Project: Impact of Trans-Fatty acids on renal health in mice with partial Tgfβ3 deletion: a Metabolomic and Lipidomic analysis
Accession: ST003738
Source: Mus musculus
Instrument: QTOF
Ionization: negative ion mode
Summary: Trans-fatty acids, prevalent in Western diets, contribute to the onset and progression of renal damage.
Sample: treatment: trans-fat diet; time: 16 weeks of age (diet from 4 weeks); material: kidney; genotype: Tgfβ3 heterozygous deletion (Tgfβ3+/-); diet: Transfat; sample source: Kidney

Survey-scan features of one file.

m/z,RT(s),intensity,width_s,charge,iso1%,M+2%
841.563,811,1.1e3,29,-,-,-
226.998,812,1.1e3,91,-,-,-
797.536,813,1.1e3,48,-,-,-
198.892,813,9.5e2,18,-,-,-
892.086,814,2.4e3,125,1,72,90
784.547,814,1.5e3,33,1,46,-
822.558,814,8.9e2,19,-,-,-
810.538,815,2.4e3,30,1,35,-
761.572,815,1.9e3,12,-,-,-
874.151,817,1.3e3,99,-,-,-
954.102,817,1.1e3,66,-,-,-
376.950,817,8.8e2,17,-,-,-
990.029,818,2.2e3,16,2,84,-
907.531,818,2.0e3,21,1,66,-
952.105,818,1.2e3,84,-,-,-
912.517,819,2.1e3,30,1,61,-
798.555,819,1.1e3,17,-,-,-
796.542,819,9.1e2,22,-,-,-
129.867,821,1.5e3,102,-,-,-
922.486,822,1.1e3,57,-,-,-
57.951,822,9.6e2,10,-,-,-
953.105,822,9.3e2,69,-,-,-
906.500,822,8.8e2,25,-,-,-
908.435,823,1.7e3,14,1,47,-
748.518,823,1.1e3,27,-,-,-
821.535,824,1.7e3,22,1,54,-
813.490,824,1.2e3,28,1,57,-
966.469,824,1.0e3,15,1,90,-
890.116,824,9.2e2,159,-,-,-
830.094,825,2.0e3,357,-,-,-
898.483,825,1.9e3,18,1,58,-
953.500,825,1.5e3,35,-,-,-
896.080,825,1.1e3,136,-,-,-
892.468,825,9.9e2,10,-,-,-
68.996,825,9.4e2,67,-,-,-
976.423,825,9.1e2,9,-,-,-
907.430,826,1.5e3,15,-,-,-
717.524,826,1.2e3,36,-,-,-
94.918,827,9.9e2,8,-,-,-
1028.508,828,1.1e3,32,-,-,-
951.518,829,2.6e3,22,1,57,-
201.896,829,1.1e3,106,-,-,-
850.486,829,1.0e3,25,-,-,-
998.491,829,1.0e3,24,-,-,-
924.482,829,9.8e2,17,-,-,-
986.533,831,3.2e3,25,1,52,24
840.531,831,1.6e3,18,1,67,-
1024.931,831,1.1e3,238,-,-,-
122.931,831,9.9e2,175,-,-,-
942.469,832,1.7e3,21,1,54,-
996.490,832,1.5e3,24,1,66,-
1054.519,832,1.2e3,24,1,68,-
936.453,832,1.2e3,15,-,-,-
123.005,832,1.1e3,75,-,-,-
256.953,832,1.0e3,68,-,-,-
1019.501,832,8.8e2,21,-,-,-
1027.508,833,1.7e3,25,-,-,-
868.465,833,1.7e3,18,-,-,-
243.890,833,1.3e3,127,-,-,-
852.490,833,9.6e2,13,-,-,-
1064.477,833,9.4e2,22,-,-,-
253.919,834,2.6e3,270,-,-,-
951.420,834,1.3e3,21,-,-,-
836.481,834,1.2e3,13,1,51,-
838.433,834,9.7e2,14,1,64,-
980.510,835,2.2e3,39,1,52,-
952.424,835,1.7e3,16,1,49,48
869.461,835,1.5e3,17,1,48,-
161.894,835,1.2e3,144,-,-,-
937.609,836,1.5e3,14,1,61,-
1000.516,836,1.4e3,30,1,52,-
1048.497,836,9.8e2,43,1,61,-
303.233,837,1.2e3,16,-,-,-
1000.042,837,1.2e3,11,-,-,-
1000.942,837,1.1e3,250,-,-,-
376.928,837,8.9e2,23,-,-,-
163.923,838,2.2e3,178,-,-,-
737.552,839,1.1e3,33,-,-,-
933.516,839,9.1e2,31,-,-,-
903.547,840,1.8e3,39,-,-,-
793.525,840,1.1e3,62,-,-,-
1024.501,840,1.0e3,46,1,61,-
196.969,840,9.8e2,76,-,-,-
57.951,840,9.3e2,13,-,-,-
1003.513,841,2.0e3,29,-,-,-
878.531,841,1.6e3,22,1,51,-
221.025,841,1.5e3,125,-,-,-
832.556,841,1.5e3,17,-,-,-
137.899,841,9.8e2,32,-,-,-
105.014,842,2.4e3,93,-,-,-
696.497,842,2.0e3,36,1,54,-
972.491,842,1.6e3,28,-,-,-
1030.520,842,1.4e3,39,-,-,-
867.542,842,1.4e3,36,-,-,-
176.950,842,1.3e3,81,-,-,-
244.973,842,1.1e3,58,-,-,-
184.877,842,9.4e2,35,-,-,-
962.534,843,3.3e3,31,1,58,-
902.547,843,3.1e3,37,-,-,-
584.525,843,2.2e3,11,1,42,-
681.059,843,2.1e3,328,-,-,-
743.539,843,1.9e3,45,1,39,-
816.533,843,1.7e3,32,-,-,-
889.123,843,1.3e3,188,-,-,-
906.110,843,1.2e3,134,-,-,-
1007.529,843,1.0e3,35,-,-,-
949.493,843,9.5e2,35,-,-,-
740.087,843,9.1e2,22,-,-,-
950.491,844,1.2e3,36,-,-,-
199.900,845,2.2e3,191,-,-,-
775.541,845,1.4e3,38,-,-,-
1016.478,845,1.2e3,31,1,86,62
1031.529,845,1.1e3,28,-,-,-
965.523,845,9.8e2,20,-,-,-
818.530,845,8.9e2,23,-,-,-
736.549,846,2.3e3,32,-,-,-
854.527,846,1.7e3,20,-,-,-
921.614,846,1.5e3,25,-,-,-
248.962,846,1.4e3,9,-,-,-
1004.511,846,1.4e3,26,-,-,-
970.531,846,1.0e3,35,-,-,-
973.494,846,9.7e2,27,-,-,-
809.548,846,9.1e2,13,-,-,-
932.513,847,1.6e3,33,-,-,-
1006.520,847,1.5e3,54,-,-,-
974.492,847,1.2e3,47,-,-,-
794.530,847,1.1e3,36,-,-,-
1085.472,847,9.8e2,29,-,-,-
608.526,848,2.0e3,17,-,-,-
966.105,848,1.9e3,8,-,-,-
948.490,848,1.7e3,38,-,-,-
108.989,848,1.2e3,34,-,-,-
1040.480,848,1.0e3,27,-,-,-
733.545,848,8.9e2,10,-,-,-
819.543,849,1.2e3,55,1,55,-
310.965,850,1.8e3,293,-,-,-
248.965,850,1.1e3,33,-,-,-
817.537,850,1.1e3,27,-,-,-
922.616,850,9.6e2,20,-,-,-
949.157,850,9.4e2,109,-,-,-
809.535,850,8.9e2,8,-,-,-
1014.053,850,8.8e2,11,-,-,-
804.478,851,1.7e3,28,1,56,-
158.892,851,1.0e3,378,-,-,-
609.529,851,9.0e2,16,-,-,-
905.111,852,2.0e3,140,-,-,-
888.123,852,1.5e3,198,-,-,-
311.963,852,9.3e2,21,-,-,-
822.564,853,3.2e3,24,1,61,-
979.507,853,2.1e3,35,-,-,-
249.977,853,1.5e3,6,-,-,-
1013.050,853,1.1e3,12,2,129,-
150.963,853,9.7e2,19,-,-,-
320.887,854,8.9e2,22,-,-,-
838.501,856,2.1e3,24,-,-,-
239.904,856,1.5e3,129,-,-,-
948.156,856,1.2e3,126,-,-,-
145.897,856,9.3e2,81,-,-,-
933.446,857,1.4e3,19,-,-,-
759.503,857,1.1e3,42,-,-,-
673.500,857,1.1e3,19,-,-,-
61.024,857,9.4e2,9,-,-,-
787.568,858,2.3e3,31,-,-,-
858.559,859,2.1e3,23,-,-,-
962.137,859,1.7e3,122,-,-,-
857.514,860,3.2e3,18,-,-,-
672.497,860,3.1e3,19,-,-,-
758.498,860,2.3e3,37,-,-,-
934.451,860,1.7e3,17,1,52,51
166.866,861,1.4e3,85,-,-,-
839.504,861,1.3e3,29,-,-,-
166.994,863,1.2e3,73,-,-,-
918.475,863,1.0e3,22,1,72,-
151.923,863,9.2e2,13,-,-,-
928.563,864,8.9e2,22,-,-,-
142.993,864,8.8e2,13,-,-,-
945.564,865,9.4e2,29,-,-,-
110.983,866,1.5e3,143,-,-,-
1046.427,867,1.4e3,27,-,-,-
876.496,867,1.3e3,37,-,-,-
887.549,867,9.3e2,19,-,-,-
968.485,868,2.5e3,30,1,68,-
1044.491,868,9.4e2,24,-,-,-
955.508,869,2.5e3,33,-,-,-
352.857,869,1.3e3,5,-,-,-
878.504,869,1.3e3,24,1,62,-
885.451,869,1.3e3,20,-,-,-
886.453,869,1.2e3,33,-,-,-
769.531,869,1.2e3,8,-,-,-
699.443,869,9.7e2,27,-,-,-
944.560,870,1.6e3,37,-,-,-
303.233,870,1.5e3,39,-,-,-
725.442,870,1.4e3,31,-,-,-
946.492,870,1.0e3,30,1,69,-
941.476,870,1.0e3,18,-,-,-
862.499,871,2.1e3,27,-,-,-
744.367,871,1.8e3,24,-,-,-
864.448,871,1.6e3,25,1,65,-
963.472,871,1.2e3,29,-,-,-
980.443,871,1.2e3,28,-,-,-
782.569,871,1.0e3,28,-,-,-
1023.437,871,1.0e3,27,1,75,-
822.482,871,8.8e2,28,-,-,-
980.936,872,2.7e3,313,1,23,-
924.494,872,2.7e3,41,1,61,73
895.476,872,2.3e3,25,-,-,-
913.459,872,1.1e3,24,-,-,-
864.500,872,9.8e2,22,-,-,-
977.435,873,2.3e3,25,-,-,-
992.481,873,1.4e3,41,1,65,-
1036.470,873,1.2e3,30,1,99,-
884.477,873,1.1e3,16,-,-,-
1030.455,874,1.0e3,27,-,-,-
754.395,874,9.6e2,28,-,-,-
1105.463,874,9.5e2,33,-,-,-
1045.423,874,8.8e2,29,-,-,-
1045.935,875,2.3e3,248,-,-,-
962.467,875,1.7e3,30,-,-,-
956.514,875,1.6e3,74,-,-,-
863.503,875,1.1e3,25,-,-,-
781.953,875,9.3e2,122,-,-,-
950.946,875,9.0e2,17,2,133,-
894.480,876,2.8e3,27,-,-,-
978.439,876,2.6e3,29,1,52,-
914.452,876,1.1e3,32,-,-,-
892.537,876,9.2e2,23,-,-,-
74.991,876,8.9e2,11,-,-,-
977.504,876,8.8e2,21,-,-,-
850.492,877,9.2e2,27,-,-,-
912.455,878,2.2e3,25,-,-,-
991.036,878,2.1e3,12,2,115,-
299.027,878,1.9e3,118,-,-,-
992.536,878,9.4e2,13,-,-,-
896.476,879,1.1e3,24,-,-,-
57.951,879,1.0e3,41,-,-,-
964.548,880,1.9e3,34,-,-,-
1014.041,880,8.8e2,10,-,-,-
352.862,881,1.3e3,11,-,-,-
859.569,881,9.8e2,20,-,-,-
992.040,882,1.3e3,15,-,-,-
842.545,882,1.1e3,40,-,-,-
769.540,883,1.4e3,29,-,-,-
734.500,883,1.1e3,28,-,-,-
950.479,883,9.7e2,12,-,-,-
974.503,883,9.7e2,35,-,-,-
130.943,883,9.0e2,15,-,-,-
882.488,884,1.7e3,16,-,-,-
965.548,884,1.0e3,31,-,-,-
892.447,885,1.5e3,18,1,62,-
883.511,885,1.4e3,9,-,-,-
951.471,885,1.2e3,14,1,73,-
953.442,885,1.2e3,36,1,70,-
998.505,885,1.0e3,45,1,69,-
94.917,885,9.6e2,11,-,-,-
831.502,886,1.8e3,31,-,-,-
963.137,886,1.3e3,130,-,-,-
891.437,886,1.2e3,20,-,-,-
856.587,886,9.4e2,21,-,-,-
960.433,886,9.1e2,8,-,-,-
988.547,887,2.1e3,39,1,63,-
811.525,887,1.5e3,9,-,-,-
793.553,887,1.3e3,37,-,-,-
847.442,887,1.3e3,19,-,-,-
1029.519,887,1.3e3,35,-,-,-
242.944,887,9.2e2,17,-,-,-
328.957,888,9.0e2,19,-,-,-
1005.523,889,1.4e3,38,-,-,-
846.438,889,1.4e3,28,-,-,-
977.523,889,1.1e3,25,-,-,-
818.545,889,1.1e3,33,-,-,-
295.991,889,9.4e2,41,-,-,-
68.996,890,1.0e3,45,-,-,-
340.985,890,9.1e2,16,-,-,-
792.548,891,2.5e3,32,-,-,-
1004.044,891,1.1e3,12,2,108,-
248.965,891,1.1e3,40,-,-,-
899.488,891,8.8e2,19,-,-,-
129.937,892,9.4e2,37,-,-,-
816.573,893,1.7e3,33,1,47,-
759.561,893,1.0e3,20,-,-,-
853.472,893,9.2e2,13,-,-,-
840.582,894,1.9e3,25,1,40,-
883.526,894,1.1e3,11,-,-,-
852.483,894,1.1e3,18,-,-,-
858.489,895,2.7e3,16,1,50,-
868.442,895,2.1e3,15,1,44,36
867.436,895,1.9e3,15,-,-,-
146.955,895,1.1e3,12,-,-,-
176.950,895,1.0e3,17,-,-,-
304.914,895,9.4e2,62,-,-,-
936.432,896,1.1e3,14,-,-,-
983.526,897,1.5e3,61,-,-,-
255.233,897,9.0e2,14,-,-,-
1040.540,899,1.4e3,42,-,-,-
1016.506,899,9.3e2,19,-,-,-
240.061,900,2.3e3,297,-,-,-
888.937,900,9.5e2,39,-,-,-
985.476,901,1.5e3,23,-,-,-
1021.520,902,2.0e3,23,1,62,43
966.538,902,1.6e3,42,-,-,-
984.500,902,1.5e3,21,-,-,-
856.551,902,1.4e3,9,-,-,-
1050.504,902,1.3e3,55,-,-,-
1041.546,902,1.1e3,39,-,-,-
701.444,902,9.0e2,11,-,-,-
973.557,903,2.4e3,31,-,-,-
1013.528,903,2.1e3,35,1,61,51
889.553,903,1.9e3,21,-,-,-
128.933,903,1.0e3,50,-,-,-
700.524,904,2.5e3,30,1,36,-
797.532,904,8.9e2,38,-,-,-
1018.495,905,1.1e3,35,-,-,-
166.994,905,9.7e2,45,-,-,-
923.630,906,2.3e3,13,1,55,-
950.506,906,1.7e3,45,1,65,-
795.541,906,1.3e3,59,-,-,-
1030.471,906,9.6e2,18,-,-,-
188.948,906,9.0e2,32,-,-,-
934.528,907,1.4e3,38,-,-,-
1009.541,907,1.1e3,36,-,-,-
967.539,908,1.3e3,41,-,-,-
123.005,908,1.0e3,32,-,-,-
796.533,909,1.2e3,44,-,-,-
165.939,910,1.6e3,116,-,-,-
824.578,910,9.2e2,20,-,-,-
982.520,911,2.7e3,62,-,-,-
808.584,911,1.4e3,20,-,-,-
1008.535,911,1.4e3,81,-,-,-
295.993,911,9.4e2,30,-,-,-
981.522,912,2.3e3,33,-,-,-
745.555,912,2.0e3,44,-,-,-
218.869,912,8.8e2,7,-,-,-
751.458,913,2.6e3,29,1,46,-
821.559,913,9.4e2,43,1,78,-
610.541,914,2.6e3,13,1,52,-
1019.494,914,8.9e2,19,-,-,-
917.451,915,2.5e3,22,-,-,-
874.568,915,2.2e3,34,-,-,-
986.450,915,1.4e3,23,-,-,-
762.352,915,1.3e3,26,-,-,-
373.045,915,1.2e3,228,-,-,-
1140.761,915,1.1e3,12,1,75,-
130.943,915,1.1e3,38,-,-,-
986.522,915,9.3e2,14,-,-,-
709.467,915,9.2e2,11,-,-,-
725.459,916,1.7e3,28,1,44,-
769.533,916,9.5e2,8,-,-,-
970.482,916,8.8e2,15,-,-,-
772.382,917,1.3e3,25,-,-,-
942.551,917,1.2e3,29,-,-,-
985.455,917,1.1e3,28,-,-,-
534.019,917,1.1e3,18,-,-,-
903.483,917,9.6e2,20,-,-,-
770.382,918,2.6e3,26,-,-,-
225.007,918,1.5e3,61,-,-,-
1002.516,918,1.1e3,35,-,-,-
948.560,918,9.4e2,23,-,-,-
794.548,919,1.9e3,46,-,-,-
1004.045,919,1.7e3,17,2,90,-
976.495,919,1.4e3,29,-,-,-
329.030,919,1.0e3,49,-,-,-
760.353,920,1.6e3,25,-,-,-
780.411,920,1.6e3,26,-,-,-
1150.745,920,1.1e3,13,-,-,-
210.949,921,9.7e2,47,-,-,-
872.455,921,8.7e2,18,-,-,-
902.490,922,1.3e3,21,-,-,-
918.457,923,2.5e3,25,1,55,-
771.385,923,1.1e3,24,-,-,-
781.414,923,1.0e3,21,-,-,-
1005.047,923,9.7e2,11,-,-,-
375.952,923,9.3e2,32,-,-,-
674.513,924,1.3e3,14,1,48,-
1036.151,925,9.6e2,20,-,-,-
936.470,926,1.5e3,25,1,57,-
968.103,926,1.3e3,103,1,80,-
928.564,926,1.0e3,23,-,-,-
248.964,926,9.8e2,36,-,-,-
935.462,928,1.4e3,25,-,-,-
1030.702,928,1.1e3,10,-,-,-
964.134,928,1.1e3,121,-,-,-
145.897,928,9.7e2,64,-,-,-
924.536,928,9.5e2,30,-,-,-
884.503,929,2.8e3,25,-,-,-
952.502,929,1.8e3,42,-,-,-
242.944,929,1.2e3,25,-,-,-
946.487,929,9.3e2,12,-,-,-
894.459,930,2.5e3,23,1,58,-
926.511,930,1.7e3,19,1,58,-
879.494,930,1.2e3,13,-,-,-
962.450,930,1.1e3,27,-,-,-
752.551,930,1.0e3,44,-,-,-
294.182,930,9.3e2,120,-,-,-
239.904,930,9.3e2,6,-,-,-
893.453,931,2.3e3,22,-,-,-
931.585,931,2.0e3,38,1,39,-
878.508,931,1.9e3,29,-,-,-
1014.552,931,1.3e3,33,-,-,-
376.928,931,1.2e3,104,-,-,-
352.854,932,1.3e3,7,-,-,-
